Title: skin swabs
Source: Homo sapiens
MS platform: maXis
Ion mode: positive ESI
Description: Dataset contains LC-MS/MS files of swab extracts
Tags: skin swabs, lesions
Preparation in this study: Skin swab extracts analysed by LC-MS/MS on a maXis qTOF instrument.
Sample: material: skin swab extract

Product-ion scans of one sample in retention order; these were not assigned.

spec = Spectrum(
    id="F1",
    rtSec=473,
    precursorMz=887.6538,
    Mz=np.array([115.1096, 173.1532, 175.1284, 191.0893, 191.1669, 231.1910, 232.2065, 233.1695, 247.1931, 249.1995, 289.2365, 290.2401, 309.2201, 366.2908, 405.3221, 407.2115, 424.3345, 433.2963, 677.4773, 883.5598, 885.5613, 887.6613]),
    relInt=np.array([579, 999, 172, 96, 82, 450, 83, 148, 96, 110, 207, 243, 111, 94, 147, 101, 89, 88, 92, 95, 109, 170])
)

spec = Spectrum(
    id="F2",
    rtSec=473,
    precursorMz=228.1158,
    Mz=np.array([121.0988, 141.9788, 158.9600, 159.9416, 186.9788, 210.1067]),
    relInt=np.array([459, 631, 581, 622, 999, 262])
)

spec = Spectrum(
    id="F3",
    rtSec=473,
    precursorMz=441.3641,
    Mz=np.array([87.0768, 117.0870, 121.1029, 123.1158, 145.1007, 147.1026, 163.1072, 175.1296, 189.1542, 191.1839, 201.1566, 203.1750, 217.1976, 233.1743, 267.1219, 305.9754, 365.3039, 367.7802, 383.1406, 405.2906, 423.3585, 439.3096]),
    relInt=np.array([347, 331, 386, 429, 282, 261, 337, 793, 750, 429, 576, 293, 483, 326, 554, 239, 315, 206, 239, 315, 999, 478])
)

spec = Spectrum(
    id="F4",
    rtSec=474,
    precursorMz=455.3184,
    Mz=np.array([115.1100, 117.0863, 121.1003, 143.0738, 146.1092, 173.1469, 176.1359, 231.1871, 243.1758, 256.2781, 256.8249, 271.3140, 273.1790, 289.2343, 347.2781, 347.7988, 363.9855, 369.2510, 449.2049, 452.5037, 452.5294, 453.5164]),
    relInt=np.array([199, 182, 369, 243, 246, 269, 283, 263, 344, 185, 171, 269, 386, 193, 238, 179, 176, 174, 196, 498, 501, 999])
)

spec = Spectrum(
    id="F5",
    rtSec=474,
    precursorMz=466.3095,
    Mz=np.array([97.1208, 158.9706, 171.1148, 173.1635, 218.9755, 221.1861, 226.2150, 229.1082, 269.2676, 270.2469, 272.0687, 287.2709, 288.2074, 308.2005, 326.9779, 351.1845, 428.3012, 451.4365, 463.8675, 464.3000]),
    relInt=np.array([401, 406, 179, 290, 359, 316, 999, 149, 495, 307, 102, 418, 226, 367, 316, 320, 145, 196, 453, 355])
)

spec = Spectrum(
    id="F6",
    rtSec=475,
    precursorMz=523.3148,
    Mz=np.array([87.0419, 161.1144, 181.0475, 250.1681, 252.9631, 263.1772, 295.3175, 307.2230, 320.2087, 321.2827, 365.2614, 366.2618, 381.3049, 382.3063, 395.2707, 403.2699, 463.3015, 464.2949, 520.5674, 520.6003, 521.5782, 523.3208]),
    relInt=np.array([24, 27, 49, 29, 21, 28, 20, 22, 21, 25, 68, 28, 62, 35, 22, 45, 121, 52, 54, 29, 47, 999])
)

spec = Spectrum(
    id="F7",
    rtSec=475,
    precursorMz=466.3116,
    Mz=np.array([115.1053, 147.0964, 173.1503, 225.0356, 228.1092, 269.1711, 271.2614, 289.2297, 338.8676, 340.2049, 357.8280, 362.8359, 387.2243, 388.8691, 391.2549, 398.7963, 430.3743, 431.3233, 434.2992, 448.1851, 449.8362, 463.8548]),
    relInt=np.array([497, 337, 449, 372, 366, 473, 999, 349, 284, 366, 331, 319, 337, 337, 420, 508, 739, 307, 426, 343, 337, 248])
)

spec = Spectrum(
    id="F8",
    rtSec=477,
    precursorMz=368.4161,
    Mz=np.array([85.0998, 98.9804, 111.1141, 121.1065, 145.1128, 149.1648, 165.0992, 177.1582, 198.8582, 228.1142, 229.1245, 267.0116, 298.3446, 311.1395, 311.2699, 326.2350]),
    relInt=np.array([507, 546, 601, 476, 445, 219, 726, 570, 148, 351, 703, 414, 999, 570, 468, 546])
)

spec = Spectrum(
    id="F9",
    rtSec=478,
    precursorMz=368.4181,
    Mz=np.array([81.0690, 135.1149, 143.0890, 173.1302, 174.0997, 185.1264, 213.1653, 228.1128, 229.1535, 247.0241, 298.3478, 298.3645, 322.7546, 324.3215, 325.3568, 326.1323, 333.3281, 342.0549, 366.1429, 366.3633, 366.4042, 366.8596]),
    relInt=np.array([698, 769, 627, 460, 761, 444, 785, 999, 579, 532, 515, 547, 436, 507, 468, 389, 777, 793, 515, 547, 405, 603])
)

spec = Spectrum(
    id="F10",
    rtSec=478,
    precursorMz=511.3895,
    Mz=np.array([81.0262, 101.0957, 103.0732, 117.0889, 127.1476, 131.1101, 163.1124, 193.1453, 256.3001, 261.2205, 262.2215, 263.1815, 301.2467, 309.2127, 314.2622, 319.2553, 333.8187, 387.2316, 495.4709, 508.5801, 509.3469, 509.5845]),
    relInt=np.array([98, 138, 144, 98, 243, 118, 116, 135, 120, 777, 179, 107, 100, 106, 124, 208, 104, 124, 104, 999, 114, 480])
)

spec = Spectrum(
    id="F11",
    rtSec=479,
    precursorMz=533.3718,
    Mz=np.array([97.0638, 159.1068, 177.0087, 241.1146, 258.1708, 271.1530, 293.9794, 305.2758, 323.2321, 329.2041, 366.9662, 432.2439, 447.2584, 475.4043, 476.3040, 489.3064, 496.4477, 530.4102, 531.3496, 531.4117, 531.4606, 531.5342]),
    relInt=np.array([103, 73, 102, 77, 71, 84, 74, 94, 113, 72, 85, 77, 73, 66, 68, 66, 77, 999, 532, 401, 69, 73])
)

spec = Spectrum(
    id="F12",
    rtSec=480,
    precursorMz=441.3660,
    Mz=np.array([133.0944, 135.1122, 159.1137, 165.1266, 187.1515, 191.1415, 192.1836, 203.1858, 205.1591, 217.1906, 218.1931, 245.9054, 247.2044, 257.2225, 267.2633, 268.8304, 308.1504, 383.1762, 423.3609, 426.3454, 439.4996, 441.3642]),
    relInt=np.array([99, 114, 115, 97, 237, 147, 124, 142, 267, 144, 114, 145, 109, 104, 130, 129, 100, 120, 279, 124, 107, 999])
)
